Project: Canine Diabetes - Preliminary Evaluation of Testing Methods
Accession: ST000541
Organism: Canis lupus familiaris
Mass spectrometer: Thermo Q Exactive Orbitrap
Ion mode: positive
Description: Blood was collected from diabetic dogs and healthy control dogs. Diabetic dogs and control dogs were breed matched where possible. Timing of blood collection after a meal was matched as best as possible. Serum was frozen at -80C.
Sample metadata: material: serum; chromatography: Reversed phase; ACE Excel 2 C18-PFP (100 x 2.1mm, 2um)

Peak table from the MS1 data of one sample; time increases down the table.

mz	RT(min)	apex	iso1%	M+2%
128.118	15.59	2.0e5	-	-
92.503	15.60	3.0e5	-	-
113.070	15.60	3.0e5	-	-
85.076	15.60	1.4e6	5	-
81.520	15.62	2.2e5	-	-
89.008	15.62	4.3e5	-	-
85.076	15.63	7.9e5	-	-
110.023	15.63	2.4e5	-	-
81.520	15.64	2.2e5	-	-
70.991	15.64	1.8e5	-	-
89.507	15.65	5.2e5	-	-
110.989	15.65	2.9e5	-	-
91.008	15.65	3.4e5	-	-
559.130	15.65	1.8e5	46	-
554.175	15.66	8.3e5	48	33
519.138	15.66	2.0e5	45	32
371.100	15.66	3.0e5	35	21
92.503	15.67	3.0e5	-	-
70.991	15.67	1.9e5	-	-
838.627	15.68	3.4e5	-	-
111.051	15.68	2.8e5	-	-
85.076	15.69	7.7e5	-	-
89.507	15.69	4.9e5	-	-
89.008	15.69	4.3e5	-	-
110.023	15.69	2.3e5	-	-
110.989	15.69	3.0e5	-	-
70.991	15.69	1.9e5	-	-
91.008	15.70	3.3e5	-	-
89.507	15.71	4.9e5	-	-
111.054	15.71	1.8e5	-	-
70.991	15.72	1.7e5	-	-
81.520	15.72	2.3e5	-	-
85.076	15.73	1.3e6	4	-
89.008	15.73	5.0e5	-	-
103.086	15.73	3.1e5	-	-
109.022	15.73	3.0e5	-	-
128.118	15.73	2.7e5	-	-
329.246	15.73	5.9e5	24	-
91.008	15.74	3.7e5	-	-
89.507	15.74	4.4e5	-	-
422.761	15.74	2.1e5	-	-
89.507	15.75	5.0e5	-	-
110.023	15.75	2.3e5	-	-
89.008	15.76	3.7e5	-	-
128.118	15.76	2.8e5	-	-
103.086	15.76	2.5e5	-	-
126.102	15.76	2.2e5	-	-
70.991	15.77	1.9e5	-	-
270.278	15.77	2.3e5	19	-
89.008	15.77	4.4e5	-	-
91.008	15.77	3.6e5	-	-
92.503	15.77	3.0e5	-	-
103.050	15.77	2.9e5	-	-
81.520	15.77	2.1e5	-	-
113.070	15.78	3.1e5	-	-
111.054	15.78	1.8e5	-	-
367.188	15.78	2.5e5	21	47
89.507	15.79	5.0e5	-	-
70.991	15.79	1.8e5	-	-
127.112	15.80	4.5e5	-	-
422.290	15.80	3.6e5	28	-
427.244	15.80	3.4e5	24	-
405.263	15.80	2.4e5	30	-
103.086	15.80	1.9e5	-	-
110.989	15.81	2.9e5	-	-
452.239	15.81	2.9e5	-	-
110.023	15.81	2.6e5	-	-
785.587	15.82	6.0e5	-	-
91.008	15.82	3.3e5	-	-
433.763	15.83	2.6e5	-	-
89.008	15.83	4.7e5	-	-
111.051	15.83	3.1e5	-	-
103.086	15.83	2.4e5	-	-
89.507	15.83	5.0e5	-	-
113.070	15.83	3.0e5	-	-
70.991	15.83	1.9e5	-	-
400.341	15.84	5.1e5	28	-
85.076	15.85	9.6e5	-	-
126.102	15.86	2.1e5	-	-
140.082	15.86	1.7e5	-	-
422.264	15.86	2.3e5	-	-
81.520	15.87	2.2e5	-	-
110.989	15.87	2.7e5	-	-
89.008	15.88	4.0e5	-	-
89.507	15.89	5.0e5	-	-
70.991	15.89	1.9e5	-	-
85.076	15.90	1.2e6	-	-
89.008	15.91	3.9e5	-	-
89.507	15.91	4.4e5	-	-
81.520	15.91	2.4e5	-	-
352.177	15.92	5.0e5	25	43
110.023	15.92	2.4e5	-	-
91.008	15.92	3.8e5	-	-
87.092	15.92	2.3e5	-	-
789.609	15.93	3.0e5	-	-
92.503	15.93	2.6e5	-	-
100.510	15.93	8.8e5	-	-
370.354	15.93	8.8e5	-	-
140.082	15.93	2.3e5	-	-
89.507	15.94	5.3e5	-	-
128.118	15.94	3.3e5	-	-
110.989	15.94	2.9e5	-	-
126.103	15.94	2.6e5	-	-
85.076	15.94	1.1e6	-	-
70.991	15.94	1.7e5	-	-
99.055	15.95	4.2e5	-	-
81.520	15.95	2.1e5	-	-
103.086	15.95	2.6e5	-	-
305.247	15.96	1.2e6	21	3
361.166	15.96	6.5e5	24	40
91.008	15.96	3.4e5	-	-
81.520	15.97	2.0e5	-	-
89.008	15.97	4.0e5	-	-
128.082	15.98	1.8e5	-	-
256.263	15.99	1.0e6	17	-
110.023	15.99	2.4e5	-	-
113.070	16.00	4.4e5	-	-
128.118	16.00	2.9e5	-	-
126.102	16.00	2.5e5	-	-
140.082	16.00	2.0e5	-	-
110.989	16.00	3.0e5	-	-
89.507	16.01	4.5e5	-	-
91.008	16.01	3.4e5	-	-
315.252	16.02	5.5e5	22	-
91.008	16.02	3.7e5	-	-
92.503	16.02	3.6e5	-	-
110.989	16.02	3.2e5	-	-
70.991	16.02	2.1e5	-	-
81.520	16.02	2.1e5	-	-
89.008	16.03	4.2e5	-	-
426.357	16.03	9.1e5	30	5
89.507	16.03	4.9e5	-	-
113.071	16.04	7.5e5	-	-
128.118	16.04	3.6e5	-	-
140.082	16.04	3.1e5	-	-
103.086	16.04	2.6e5	-	-
126.103	16.04	2.4e5	-	-
81.520	16.04	1.8e5	-	-
85.076	16.04	9.2e5	-	-
421.763	16.04	4.2e5	-	-
110.023	16.04	2.4e5	-	-
89.507	16.05	4.8e5	-	-
111.051	16.05	3.1e5	-	-
269.226	16.05	6.6e5	24	-
89.008	16.06	4.0e5	-	-
255.645	16.07	2.8e5	28	-
81.520	16.07	2.0e5	-	-
85.076	16.08	5.5e5	6	-
282.278	16.08	1.0e6	21	-
70.991	16.08	2.1e5	-	-
74.060	16.09	3.3e5	-	-
81.520	16.09	2.0e5	-	-
256.915	16.09	1.7e5	-	-
111.051	16.10	3.2e5	-	-
81.520	16.10	2.1e5	-	-
110.989	16.12	3.0e5	-	-
91.008	16.12	4.5e5	-	-
89.008	16.12	4.5e5	-	-
103.086	16.12	3.2e5	-	-
87.092	16.12	2.9e5	-	-
70.991	16.12	2.0e5	-	-
97.076	16.13	3.9e5	-	-
81.045	16.13	3.2e5	-	-
127.112	16.13	4.2e5	-	-
74.060	16.13	3.3e5	-	-
92.503	16.13	3.0e5	-	-
81.520	16.14	2.3e5	-	-
70.991	16.15	1.9e5	-	-
110.989	16.17	3.2e5	-	-
89.008	16.17	3.9e5	-	-
89.507	16.18	4.7e5	-	-
70.991	16.18	2.0e5	-	-
87.092	16.18	1.9e5	-	-
91.008	16.18	3.9e5	-	-
111.519	16.19	7.5e5	-	-
89.008	16.19	4.0e5	-	-
85.076	16.20	1.2e6	-	-
110.071	16.20	8.2e5	-	-
113.070	16.20	4.8e5	-	-
128.118	16.20	4.0e5	-	-
126.102	16.20	3.1e5	-	-
122.071	16.20	2.8e5	-	-
140.082	16.20	2.6e5	-	-
834.598	16.20	5.1e5	48	-
832.581	16.21	8.6e5	49	-
806.565	16.21	2.5e5	48	-
281.247	16.21	5.3e5	20	-
263.236	16.22	1.9e5	26	-
780.549	16.22	2.5e5	46	-
788.606	16.23	1.3e6	-	-
113.071	16.23	5.9e5	-	-
140.082	16.23	2.8e5	-	-
89.008	16.23	3.5e5	-	-
81.520	16.24	1.9e5	-	-
128.118	16.26	3.1e5	-	-
126.103	16.26	2.5e5	-	-
81.520	16.26	2.2e5	-	-
113.518	16.26	4.1e5	-	-
103.086	16.26	2.9e5	-	-
87.092	16.26	2.1e5	-	-
89.507	16.28	4.5e5	-	-
110.989	16.28	3.2e5	-	-
282.278	16.28	3.0e5	24	-
85.076	16.29	9.7e5	-	-
89.507	16.30	4.1e5	-	-
89.008	16.30	4.0e5	-	-
81.520	16.31	2.0e5	-	-
89.507	16.32	4.3e5	-	-
140.082	16.32	2.6e5	-	-
513.356	16.32	2.1e5	35	-
113.070	16.32	5.1e5	-	-
286.228	16.32	3.4e5	21	-
128.118	16.32	2.8e5	-	-
103.086	16.32	2.7e5	-	-
126.102	16.32	2.4e5	-	-
70.991	16.32	2.1e5	-	-
81.520	16.32	2.0e5	-	-
372.346	16.33	3.9e5	-	-
91.008	16.33	3.8e5	-	-
103.086	16.33	2.4e5	-	-
99.055	16.34	3.6e5	-	-
81.045	16.34	2.6e5	-	-
70.991	16.36	2.1e5	-	-
81.520	16.37	2.2e5	-	-
85.076	16.37	9.7e5	-	-
91.008	16.37	3.5e5	-	-
256.915	16.38	1.7e5	-	-
81.520	16.39	2.0e5	-	-
110.989	16.40	3.0e5	-	-
128.118	16.41	2.2e5	-	-
126.102	16.41	2.1e5	-	-
140.082	16.41	1.9e5	-	-
85.076	16.42	1.1e6	-	-
103.086	16.42	2.9e5	-	-
92.503	16.42	3.3e5	-	-
70.991	16.42	1.9e5	-	-
89.008	16.44	3.6e5	5	-
422.761	16.44	2.6e5	51	-
113.070	16.45	5.5e5	-	-
103.086	16.45	3.3e5	-	-
87.092	16.45	2.1e5	-	-
81.520	16.45	2.4e5	-	-
91.008	16.46	3.6e5	-	-
89.507	16.47	4.6e5	-	-
110.988	16.47	2.3e5	-	-
92.503	16.47	2.8e5	-	-
70.991	16.48	1.8e5	-	-
85.076	16.48	7.8e5	-	-
126.102	16.48	2.7e5	-	-
111.091	16.48	2.6e5	-	-
89.008	16.49	3.9e5	-	-
128.118	16.49	3.3e5	-	-
92.503	16.49	2.6e5	-	-
140.082	16.49	2.1e5	-	-
70.991	16.49	2.1e5	-	-
81.520	16.49	2.0e5	-	-
91.008	16.50	3.3e5	-	-
110.989	16.50	3.0e5	-	-
113.071	16.52	6.4e5	-	-
74.060	16.52	3.5e5	-	-
103.086	16.52	3.3e5	-	-
126.103	16.52	3.1e5	-	-
140.082	16.52	2.8e5	-	-
421.763	16.53	4.9e5	-	-
91.008	16.53	3.7e5	-	-
89.507	16.53	4.2e5	-	-
140.995	16.53	2.9e5	-	-
81.520	16.53	2.0e5	-	-
110.989	16.54	3.2e5	-	-
70.991	16.54	2.2e5	-	-
89.507	16.55	4.5e5	-	-
128.118	16.56	2.2e5	-	-
85.076	16.57	1.2e6	-	-
89.507	16.57	4.5e5	-	-
113.070	16.57	3.1e5	-	-
111.053	16.57	2.3e5	-	-
103.086	16.57	1.8e5	-	-
92.503	16.59	3.1e5	-	-
89.008	16.60	3.4e5	-	-
433.763	16.60	2.3e5	-	-
81.520	16.60	2.2e5	-	-
91.008	16.60	4.2e5	-	-
118.028	16.60	3.0e5	-	-
111.051	16.61	3.4e5	-	-
391.283	16.62	1.3e6	26	-
285.645	16.62	2.4e5	40	-
110.023	16.62	2.2e5	-	-
70.991	16.62	2.0e5	-	-
114.016	16.62	1.1e6	-	-
89.507	16.62	4.8e5	-	-
149.023	16.62	2.1e5	-	-
81.520	16.64	2.0e5	-	-
92.503	16.64	3.7e5	-	-
91.008	16.65	4.0e5	-	-
90.504	16.67	4.5e5	-	-
70.991	16.67	1.9e5	-	-
628.193	16.68	6.7e5	51	43
796.579	16.68	6.2e5	-	-
92.503	16.68	3.2e5	-	-
111.051	16.68	3.1e5	-	-
422.264	16.68	2.8e5	-	-
81.045	16.69	1.7e5	-	-
110.023	16.69	2.0e5	-	-
434.264	16.69	1.7e5	-	-
358.367	16.70	3.7e5	-	-
89.507	16.71	5.2e5	-	-
91.008	16.71	3.9e5	-	-
89.008	16.71	3.6e5	-	-
70.991	16.73	2.1e5	-	-
111.051	16.74	3.0e5	-	-
81.520	16.74	2.4e5	-	-
92.503	16.75	3.1e5	-	-
228.195	16.75	5.0e5	14	-
226.179	16.76	2.1e5	17	-
91.008	16.77	3.4e5	-	-
89.008	16.77	3.3e5	-	-
110.991	16.77	2.1e5	-	-
70.991	16.77	1.9e5	-	-
797.583	16.78	3.3e5	-	-
89.008	16.79	3.1e5	-	-
762.590	16.79	1.9e5	-	-
89.507	16.79	4.8e5	-	-
91.008	16.80	3.6e5	-	-
813.616	16.80	8.3e5	-	-
760.582	16.81	1.3e6	-	-
110.989	16.81	2.8e5	-	-
795.608	16.81	3.5e5	-	-
794.605	16.82	6.8e5	-	-
761.587	16.82	6.1e5	-	-
143.958	16.82	3.0e5	-	-
91.008	16.83	3.4e5	-	-
111.051	16.83	3.3e5	-	-
181.014	16.83	3.0e5	-	-
92.503	16.83	2.9e5	-	-
70.991	16.83	1.8e5	-	-
89.507	16.84	5.1e5	-	-
134.529	16.84	4.2e5	-	-
110.989	16.84	3.0e5	-	-
81.520	16.85	2.4e5	-	-
123.091	16.85	3.3e5	-	-
145.985	16.85	2.6e5	-	-
134.032	16.86	1.7e5	-	-
91.008	16.86	3.7e5	-	-
70.991	16.87	1.8e5	-	-
89.507	16.87	5.0e5	-	-
165.113	16.88	4.7e5	-	-
139.988	16.88	7.1e5	-	-
111.051	16.88	3.2e5	-	-
143.081	16.88	3.1e5	6	-
74.060	16.88	4.1e5	-	-
91.008	16.89	3.2e5	-	-
81.520	16.89	2.5e5	-	-
103.955	16.89	2.4e5	-	-
109.022	16.90	3.5e5	-	-
89.008	16.90	3.4e5	-	-
152.046	16.90	1.9e5	-	-
102.066	16.90	1.8e5	-	-
81.520	16.91	2.3e5	-	-
91.008	16.91	3.6e5	-	-
122.096	16.91	2.0e5	-	-
89.008	16.92	3.3e5	-	-
110.990	16.92	3.0e5	-	-
836.614	16.92	1.1e6	55	-
125.082	16.92	5.3e5	-	-
102.074	16.92	4.3e5	-	-
768.591	16.92	3.5e5	52	-
141.983	16.92	2.7e5	-	-
182.022	16.92	2.0e5	-	-
92.503	16.94	3.1e5	-	-
70.991	16.95	1.9e5	-	-
133.033	16.95	1.3e6	-	-
91.008	16.95	3.5e5	-	-
228.007	16.96	8.2e5	-	-
228.195	16.96	4.6e5	14	-
111.051	16.96	3.2e5	-	-
270.315	16.96	2.4e5	-	-
215.983	16.97	2.0e5	-	-
188.978	16.98	3.3e5	6	-
110.987	16.98	2.2e5	-	-
90.977	16.98	2.0e5	-	-
89.008	16.99	2.8e5	-	-
88.076	16.99	2.2e5	-	-
81.520	17.00	2.7e5	-	-
140.068	17.00	2.5e5	-	-
248.170	17.00	2.2e5	-	-
89.507	17.00	4.8e5	-	-
74.060	17.01	5.9e5	5	-
152.082	17.01	5.0e5	-	-
139.074	17.01	2.9e5	-	-
169.084	17.01	2.4e5	-	-
175.098	17.01	2.2e5	-	-
154.097	17.01	3.5e5	7	-
147.066	17.01	2.2e5	-	-
136.087	17.02	1.1e6	7	4
160.074	17.02	5.0e5	-	-
165.077	17.02	2.1e5	-	-
148.087	17.02	1.1e6	-	-
123.055	17.02	1.0e6	-	-
100.063	17.02	7.2e5	-	-
72.044	17.02	5.2e5	-	-
